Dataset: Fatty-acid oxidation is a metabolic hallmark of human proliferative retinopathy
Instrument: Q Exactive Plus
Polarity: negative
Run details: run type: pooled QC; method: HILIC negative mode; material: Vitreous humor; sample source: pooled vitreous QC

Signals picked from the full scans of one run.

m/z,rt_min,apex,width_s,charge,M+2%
149.046,4.09,1.0e6,3,-,-
418.978,4.09,1.8e5,2,-,-
263.846,4.09,1.7e5,9,-,-
424.880,4.09,1.6e5,3,-,-
217.083,4.09,1.0e6,7,-,-
200.932,4.09,8.5e5,7,-,-
202.929,4.09,4.7e5,7,-,-
128.905,4.09,4.0e5,7,-,-
333.440,4.09,1.9e5,6,-,-
358.463,4.09,1.8e5,4,-,-
198.935,4.10,7.3e5,7,-,-
90.993,4.10,2.7e5,5,-,-
248.979,4.10,2.6e5,7,-,-
359.942,4.10,1.7e5,5,-,-
308.935,4.10,2.7e5,7,-,-
359.461,4.10,1.9e5,2,-,-
303.980,4.10,1.9e5,4,-,-
127.944,4.10,1.8e5,6,-,-
332.959,4.10,1.7e5,5,-,-
258.921,4.11,3.7e5,7,-,-
301.983,4.11,2.1e5,5,-,-
125.946,4.12,5.0e5,6,-,-
74.940,4.12,2.7e5,7,-,-
106.923,4.12,2.2e5,6,-,-
140.976,4.12,2.0e6,4,-,-
70.946,4.12,1.4e6,7,-,-
195.976,4.12,1.2e6,6,-,-
87.973,4.12,1.2e6,7,-,-
72.943,4.12,1.2e6,8,-,-
193.979,4.12,9.6e5,6,-,-
89.970,4.12,8.3e5,7,-,-
197.973,4.12,6.1e5,6,-,-
205.887,4.12,4.1e5,9,-,-
130.902,4.12,4.1e5,7,-,-
364.889,4.12,3.2e5,6,-,-
330.962,4.12,2.1e5,3,-,-
246.982,4.12,2.0e5,4,-,-
187.973,4.12,1.9e5,6,-,-
73.029,4.12,1.8e5,7,-,-
142.973,4.12,1.8e6,5,-,-
103.040,4.12,1.1e6,3,-,-
144.970,4.12,5.9e5,6,-,-
123.949,4.12,4.9e5,6,-,-
253.935,4.12,3.0e5,6,-,-
467.946,4.12,2.0e5,5,1,-
174.955,4.13,6.0e5,9,-,-
152.996,4.13,4.6e5,6,-,-
246.941,4.13,4.6e5,9,-,-
306.938,4.13,3.0e5,4,-,-
310.912,4.13,3.6e5,4,-,-
331.961,4.13,2.1e5,4,-,-
255.932,4.13,1.7e5,6,-,-
288.909,4.14,1.7e6,10,-,-
268.901,4.14,8.1e5,7,-,-
312.909,4.14,4.7e5,7,-,-
108.920,4.14,2.5e5,7,-,-
276.932,4.14,2.2e5,6,-,-
156.944,4.14,2.1e5,6,-,-
95.976,4.14,1.7e5,6,-,-
311.912,4.14,1.7e5,3,-,-
186.974,4.14,1.6e6,7,-,-
214.969,4.14,1.1e6,7,-,-
252.942,4.14,7.0e5,6,-,-
234.922,4.14,6.3e5,8,-,-
292.946,4.14,4.4e5,8,-,-
328.923,4.14,2.5e5,6,-,-
330.919,4.15,3.3e5,8,-,-
270.898,4.15,3.3e5,7,-,-
168.963,4.15,2.5e5,5,-,-
190.924,4.15,1.0e6,7,-,-
233.924,4.15,9.0e5,8,-,-
74.025,4.15,4.3e5,6,-,-
203.890,4.15,3.9e5,9,-,-
462.271,4.15,2.6e5,12,-,-
208.943,4.15,2.0e5,6,-,-
250.945,4.15,1.6e6,6,-,-
173.958,4.15,1.0e6,8,-,-
287.912,4.15,6.0e5,9,-,-
192.921,4.15,4.1e5,7,-,-
155.947,4.15,3.2e5,7,-,-
104.035,4.15,2.7e5,12,-,-
198.955,4.15,2.3e5,8,-,-
130.889,4.15,1.9e5,5,-,-
314.906,4.15,1.7e5,7,-,-
210.939,4.16,3.8e5,3,-,-
253.021,4.16,2.4e5,9,-,-
313.891,4.16,2.1e5,3,-,-
329.095,4.16,2.1e5,6,-,-
444.242,4.16,7.0e5,13,1,-
212.929,4.16,7.0e5,11,-,-
327.016,4.16,5.4e5,11,-,-
445.226,4.16,2.8e5,12,-,-
289.909,4.16,2.4e5,9,-,-
212.083,4.16,1.9e5,4,-,-
251.945,4.16,1.8e5,4,-,-
468.242,4.17,2.3e5,13,1,43
211.932,4.17,1.2e6,11,1,-
530.326,4.18,2.5e5,9,-,-
326.019,4.18,1.9e5,1,-,-
129.019,4.18,6.2e5,2,-,-
